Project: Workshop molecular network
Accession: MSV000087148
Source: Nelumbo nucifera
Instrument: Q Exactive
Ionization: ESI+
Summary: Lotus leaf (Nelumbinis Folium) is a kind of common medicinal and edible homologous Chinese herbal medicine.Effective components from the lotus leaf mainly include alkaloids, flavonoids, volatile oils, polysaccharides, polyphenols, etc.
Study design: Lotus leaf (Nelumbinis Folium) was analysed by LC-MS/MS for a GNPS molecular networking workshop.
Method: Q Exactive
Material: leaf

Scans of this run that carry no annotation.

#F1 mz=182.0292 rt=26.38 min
72.9377:22 80.9455:4 97.9690:5 101.9502:8 105.0338:7 113.9638:49 116.9661:5 130.9818:9 131.9741:6 141.9585:23 144.9973:6 156.9975:6 158.0167:8 159.0129:100 159.9691:10 160.0134:10

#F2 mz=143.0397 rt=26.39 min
55.9351:5 56.9429:6 56.9655:6 60.9872:4 70.0131:14 70.9585:5 70.9810:5 72.9377:9 78.9976:7 79.0184:48 84.9601:100 88.0236:20 97.0079:6 101.9502:7 102.0133:11 102.9706:5 113.9638:14 118.9675:9 120.0237:68 121.9662:8 128.9507:7

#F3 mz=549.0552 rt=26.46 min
340.9964:6 359.0064:22 377.0176:100 378.0206:17 395.0270:17 396.0296:4 503.0490:8

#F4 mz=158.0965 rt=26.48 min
55.9351:5 56.9429:4 56.9655:11 72.9377:25 84.9601:100 90.9481:8 97.9915:4 102.9705:7 106.9922:15 111.9684:4 113.9638:57 115.9639:4 116.9663:6 120.0237:5 125.0025:16 127.9793:6 128.9507:10 130.9817:10 131.9742:11 134.0391:8 141.9585:5 144.9973:8 158.0962:47

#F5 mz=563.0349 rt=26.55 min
340.9961:7 359.0064:20 375.0011:5 377.0173:100 378.0197:20 393.0110:4 395.0308:19 396.0304:5 401.0162:6 419.0239:6 427.9798:7

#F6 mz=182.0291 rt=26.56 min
72.9377:21 80.9455:4 97.9691:5 101.9501:9 105.0337:7 113.9638:49 116.9652:5 130.9816:8 131.9741:6 141.9585:24 144.9972:7 156.9973:5 158.0166:8 159.0128:100 159.9690:10 160.0134:10

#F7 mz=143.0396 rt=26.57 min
55.9351:5 56.9429:6 56.9655:6 60.9871:5 70.0131:14 70.9585:5 70.9810:5 72.9377:8 78.9976:7 79.0184:49 84.9601:100 88.0235:19 97.0079:7 101.9501:9 102.0133:11 102.9706:5 113.9638:14 118.9674:9 120.0236:71 121.9661:9 128.9507:8

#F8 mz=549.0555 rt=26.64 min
340.9972:5 359.0074:24 377.0174:100 377.0660:4 378.0219:17 395.0284:21 503.0484:5

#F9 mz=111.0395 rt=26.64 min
56.9655:20 67.0548:4 69.0705:6 70.9424:5 70.9584:7 70.9810:17 72.9376:4 77.9992:18 79.0184:11 87.0044:100 88.0046:18 88.0235:6 89.0023:9 96.0096:8 97.0097:8

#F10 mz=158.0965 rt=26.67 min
55.9351:5 56.9655:12 72.0450:4 72.9377:26 84.9601:100 90.9482:8 97.0079:5 97.9916:5 102.9705:7 106.9922:18 111.9684:4 113.9638:57 115.9638:5 116.9664:6 120.0238:6 125.0025:19 125.9862:4 127.9793:5 128.9507:11 130.9818:10 131.9741:10 134.0392:9 141.9586:6 144.9974:8 158.0962:57

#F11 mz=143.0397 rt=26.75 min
55.9351:5 56.9429:6 56.9655:6 60.9871:6 70.0131:15 70.9584:4 72.9377:8 78.9976:7 79.0184:51 84.9601:100 88.0235:21 97.0079:8 101.9501:9 102.0133:13 102.9706:5 113.9638:12 118.9675:9 120.0236:80 121.9662:9 128.9507:8

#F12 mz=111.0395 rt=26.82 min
56.9655:16 69.0705:6 70.9584:6 70.9810:12 72.9376:4 77.9993:18 79.0184:12 87.0045:100 88.0046:17 88.0235:5 89.0023:7 96.0096:8 97.0098:7

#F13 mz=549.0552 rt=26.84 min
303.0492:4 340.9971:5 359.0066:26 360.0115:5 377.0175:100 378.0219:16 395.0280:19 396.0302:4 503.0473:8

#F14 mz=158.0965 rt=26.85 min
55.9351:5 56.9429:4 56.9655:16 72.0449:5 72.9377:25 78.9975:4 84.9601:100 90.9481:8 97.0079:6 97.9916:6 102.9705:7 106.9921:22 113.9638:55 115.9640:8 116.9668:5 117.9595:6 120.0237:7 125.0025:22 125.9861:4 127.9791:4 128.9507:13 130.9818:10 131.9741:12 134.0391:13 141.9584:5 144.9973:10 158.0962:61

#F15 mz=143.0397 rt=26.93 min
55.9351:5 56.9429:5 56.9655:4 60.9871:7 70.0131:4 70.9584:5 72.9377:8 78.9975:9 79.0183:14 84.9601:99 88.0234:4 97.0079:8 101.9501:8 102.0133:15 102.9705:5 113.9638:12 118.9674:10 120.0236:100 121.9662:9 128.9507:8

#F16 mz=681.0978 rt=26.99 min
219.0176:9 359.0056:31 360.0082:12 377.0177:100 378.0204:17 395.0271:18 419.0280:8 521.0544:11 611.3318:8

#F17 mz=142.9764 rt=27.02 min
56.9429:4 56.9655:4 60.9871:7 70.0132:6 72.9377:5 78.9975:10 79.0184:19 84.9601:87 88.0236:9 97.0079:10 101.9501:6 102.0133:15 102.9705:5 113.9638:8 118.9674:9 120.0237:100 121.9663:4 128.9508:4

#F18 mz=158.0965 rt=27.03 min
55.9351:8 56.9429:4 56.9655:24 72.0450:6 72.9377:26 78.9974:5 84.9601:100 90.9481:9 97.0079:9 97.9916:8 102.9705:7 106.9922:29 113.9638:62 115.9641:15 116.9669:6 117.9595:10 120.0237:10 125.0025:32 127.9792:5 128.9507:17 130.9818:11 131.9742:12 134.0391:16 135.9453:4 141.9587:6 144.9973:9 146.9611:5 158.0962:81

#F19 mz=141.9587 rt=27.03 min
56.9429:5 56.9655:5 60.9871:5 70.0132:6 72.9377:6 78.9975:8 79.0184:20 82.0142:4 84.9602:16 88.0236:9 97.0079:8 100.0247:7 101.9502:6 102.0133:15 113.9639:10 116.9721:11 118.9674:10 120.0237:100

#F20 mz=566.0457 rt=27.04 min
70.0658:4 86.0969:5 340.9986:8 359.0067:18 377.0172:100 378.0203:23 379.0161:5 395.0281:20 503.0500:10

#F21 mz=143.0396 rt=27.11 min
56.9655:4 60.9871:7 70.0131:6 72.9377:5 78.9975:9 79.0184:21 84.9601:80 88.0235:7 97.0079:8 101.9501:7 102.0133:17 102.9705:4 113.9638:8 118.9674:7 120.0236:100 121.9662:8 122.0193:4 128.9506:6

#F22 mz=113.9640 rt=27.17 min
55.9351:6 56.9655:17 69.0705:4 70.9810:8 71.0297:32 72.9377:100 79.0184:8 80.0350:5 89.0023:5 90.9481:14 91.0014:4 113.9638:11

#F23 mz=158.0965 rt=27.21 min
55.9351:8 56.9655:28 72.0450:6 72.9377:26 74.9383:5 78.9976:5 84.9601:100 90.9480:8 97.0079:10 97.9916:12 102.9705:8 106.9921:35 111.9683:4 113.9638:54 115.9641:18 116.9672:5 117.9596:11 120.0237:11 125.0025:35 128.9506:15 130.9817:11 131.9742:10 134.0392:16 135.9454:5 141.9586:5 144.9973:9 146.9611:5 158.0962:91

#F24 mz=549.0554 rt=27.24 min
70.0657:4 72.0813:4 84.0809:4 89.0599:6 234.2771:4 287.2035:4 359.0071:28 361.0215:5 375.0057:4 377.0172:100 378.0209:21 395.0281:19 445.0452:7 503.0484:12

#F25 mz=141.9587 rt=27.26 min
56.9655:5 60.9872:7 70.0132:8 72.9376:5 78.9976:8 79.0184:24 84.9602:12 88.0235:11 97.0079:7 100.0247:5 101.9501:6 102.0133:17 113.9638:8 116.9721:8 118.9674:7 120.0236:100

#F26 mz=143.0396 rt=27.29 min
60.9871:7 70.0131:7 78.9975:10 79.0184:24 84.9601:67 88.0235:10 97.0079:9 101.9502:6 102.0133:18 113.9638:6 118.9675:6 120.0236:100 121.9662:8 122.0193:4 128.9507:4

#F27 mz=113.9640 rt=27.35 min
55.9351:6 56.9655:15 69.0705:6 70.9584:4 70.9810:9 71.0296:36 72.0284:5 72.9377:100 79.0183:8 80.0349:6 89.0023:5 90.9481:13 91.0014:6 113.9638:11

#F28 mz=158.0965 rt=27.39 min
53.0393:5 55.9351:9 56.9655:31 72.0449:8 72.9377:24 74.9382:6 78.9976:6 84.9601:98 90.9481:10 97.0079:10 97.9917:11 98.9756:6 102.9706:7 106.9922:35 113.9638:54 115.9641:22 116.9673:6 117.9596:13 120.0237:12 125.0025:36 128.9507:16 130.9819:11 131.9741:11 134.0392:22 135.9454:5 144.9973:9 146.9613:5 158.0962:100

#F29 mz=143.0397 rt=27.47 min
56.9655:4 60.9871:8 70.0131:7 72.9377:4 78.9975:9 79.0184:24 84.9601:65 88.0235:10 97.0079:8 101.9502:5 102.0133:18 113.9638:6 118.9675:6 120.0236:100 121.9662:7 128.9508:4

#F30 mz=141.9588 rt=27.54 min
56.9655:8 60.9871:7 70.0131:21 72.9377:4 78.9976:8 79.0184:69 84.9601:11 88.0235:29 97.0079:7 100.0246:5 101.9501:6 102.0133:16 113.9638:8 116.9721:8 118.9675:7 120.0236:100

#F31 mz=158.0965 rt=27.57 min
55.9351:9 56.9655:32 72.0449:7 72.9377:25 74.9384:5 78.9976:6 84.9601:99 90.9481:9 97.0079:11 97.9916:13 98.9756:7 102.9706:6 106.9921:36 113.9638:56 115.9640:23 116.9671:5 117.9596:12 120.0236:13 125.0025:36 128.9507:16 130.9816:10 131.9741:11 134.0391:20 135.9449:5 141.9587:6 144.9971:9 146.9611:5 158.0962:100

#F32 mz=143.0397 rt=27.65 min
56.9655:4 60.9871:6 70.0131:8 78.9975:9 79.0184:28 84.9601:63 88.0235:12 97.0079:9 101.9502:5 102.0133:16 113.9639:5 118.9675:6 120.0237:100 121.9662:7 122.0193:4

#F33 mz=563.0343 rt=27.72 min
303.0500:9 340.9978:5 359.0063:21 361.0193:4 377.0172:100 378.0203:17 395.0274:15 401.0172:6 419.0269:7

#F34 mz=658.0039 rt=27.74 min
72.0815:6 164.0701:9 198.2058:6 279.7560:8 303.0486:19 362.2126:8 374.9772:14 377.0177:21 577.7855:7 628.9935:18 630.0007:8 658.0029:100

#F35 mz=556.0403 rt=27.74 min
303.0495:8 340.9961:6 347.0061:5 356.9917:5 359.0074:18 375.0030:25 376.0048:5 377.0172:100 378.0198:11 393.0122:11 395.0277:29 396.0313:5 405.0100:5 406.9860:9 407.9894:4 417.0070:4

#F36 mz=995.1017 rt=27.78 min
303.0496:18 340.9949:6 359.0068:22 375.0037:5 377.0174:100 378.0207:18 395.0278:17 419.0267:5 643.0360:12 661.0503:9

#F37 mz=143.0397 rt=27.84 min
56.9655:4 60.9872:6 70.0131:10 78.9975:9 79.0184:30 84.9601:54 88.0235:12 97.0079:9 102.0133:14 113.9637:5 118.9675:6 120.0236:100 121.9662:6 122.0195:4

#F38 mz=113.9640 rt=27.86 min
55.9351:4 56.9655:16 62.0245:5 69.0705:6 70.9810:8 71.0297:50 72.0284:7 72.9377:100 79.0184:9 80.0349:8 89.0023:4 90.9481:13 91.0016:7 113.9638:11

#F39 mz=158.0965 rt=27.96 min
55.9351:8 56.9430:4 56.9655:28 72.0450:7 72.9377:21 74.9382:5 78.9976:6 84.9601:78 90.9481:7 97.0079:9 97.9917:12 102.9705:6 106.9922:35 113.9638:46 115.9641:21 116.9669:4 117.9596:10 120.0237:11 125.0025:37 128.9507:13 130.9816:8 131.9742:9 133.9745:4 134.0391:17 135.9453:4 141.9585:5 144.9974:7 158.0962:100

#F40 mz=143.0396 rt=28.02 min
56.9655:4 60.9871:7 70.0131:9 78.9975:9 79.0183:34 84.9601:56 88.0235:14 97.0079:8 101.9502:4 102.0132:16 113.9638:5 118.9674:6 120.0236:100 121.9662:7 122.0193:4

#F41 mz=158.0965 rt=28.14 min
55.9351:9 56.9429:4 56.9655:33 72.0449:6 72.9377:23 74.9382:6 78.9975:6 84.9601:88 90.9480:7 97.0079:10 97.9917:14 102.9705:6 106.9922:37 113.9638:48 115.9641:23 116.9673:5 117.9597:13 120.0237:12 125.0025:39 128.9507:15 130.9818:7 131.9741:10 134.0391:20 135.9452:6 141.9586:5 144.9975:8 146.9611:5 158.0962:100

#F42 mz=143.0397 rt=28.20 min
56.9655:5 60.9871:6 70.0132:10 78.9976:9 79.0184:33 84.9601:58 88.0235:13 97.0079:8 101.9502:5 102.0133:16 113.9638:5 118.9675:6 120.0236:100 121.9662:8

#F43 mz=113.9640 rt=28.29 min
55.9351:5 56.9655:14 62.0244:5 69.0705:5 70.9810:7 71.0296:48 72.0284:5 72.9377:100 79.0183:6 80.0348:9 89.0023:6 90.9480:11 91.0014:8 92.0001:5 113.9639:10

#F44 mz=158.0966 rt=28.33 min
55.9351:10 56.9655:35 72.0449:7 72.9377:19 74.9383:6 78.9975:7 84.9601:68 88.9688:4 90.9481:8 97.0079:10 97.9916:14 102.9704:4 106.9921:37 113.9638:41 115.9641:27 117.9595:16 120.0237:11 125.0025:38 128.9507:13 130.9817:9 131.9742:8 133.9746:4 134.0391:17 135.9453:6 141.9584:4 144.9973:6 146.9613:5 158.0962:100

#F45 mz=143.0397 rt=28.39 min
56.9655:5 60.9871:7 70.0131:14 78.9976:9 79.0184:42 84.9601:51 88.0235:17 97.0079:8 101.9501:4 102.0133:16 113.9639:4 118.9674:5 120.0236:100 121.9661:7

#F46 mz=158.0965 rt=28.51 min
55.9351:10 56.9655:33 72.0450:6 72.9377:16 74.9382:7 76.9333:4 78.9975:7 84.9601:61 90.9481:7 97.0079:11 97.9916:14 102.9704:4 106.9921:37 113.9638:37 115.9641:31 117.9596:17 120.0237:10 125.0025:40 128.9507:14 130.9818:6 131.9743:7 133.9745:6 134.0392:15 135.9451:5 141.9587:4 144.9973:5 146.9615:5 158.0962:100

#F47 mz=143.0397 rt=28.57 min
56.9655:5 60.9872:8 70.0132:13 78.9975:9 79.0184:45 84.9601:48 88.0236:17 97.0079:7 101.9502:4 102.0133:18 120.0237:100 121.9662:6

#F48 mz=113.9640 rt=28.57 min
55.9351:6 56.9655:12 62.0245:5 69.0705:6 70.9585:5 70.9810:6 71.0297:58 72.0284:9 72.9377:100 80.0349:9 89.0024:5 90.9481:13 91.0015:13 92.0000:6 113.9638:12

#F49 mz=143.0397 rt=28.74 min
56.9655:4 60.9871:7 70.0131:12 78.9975:9 79.0184:38 84.9601:48 88.0235:16 97.0079:7 101.9502:4 102.0133:18 118.9674:5 120.0236:100 121.9662:8 122.0194:4

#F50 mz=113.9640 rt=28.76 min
55.9351:5 56.9655:12 62.0245:5 69.0704:5 70.9809:6 71.0296:57 72.0284:9 72.9377:100 80.0348:9 89.0023:6 90.9481:12 91.0015:16 91.9999:10 113.9637:13

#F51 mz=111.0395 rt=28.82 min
56.9655:11 67.0548:5 70.9584:5 70.9810:6 77.9992:17 79.0184:9 87.0044:100 88.0046:14 88.0235:4 89.0023:6 96.0096:8 97.0098:6 109.1014:4
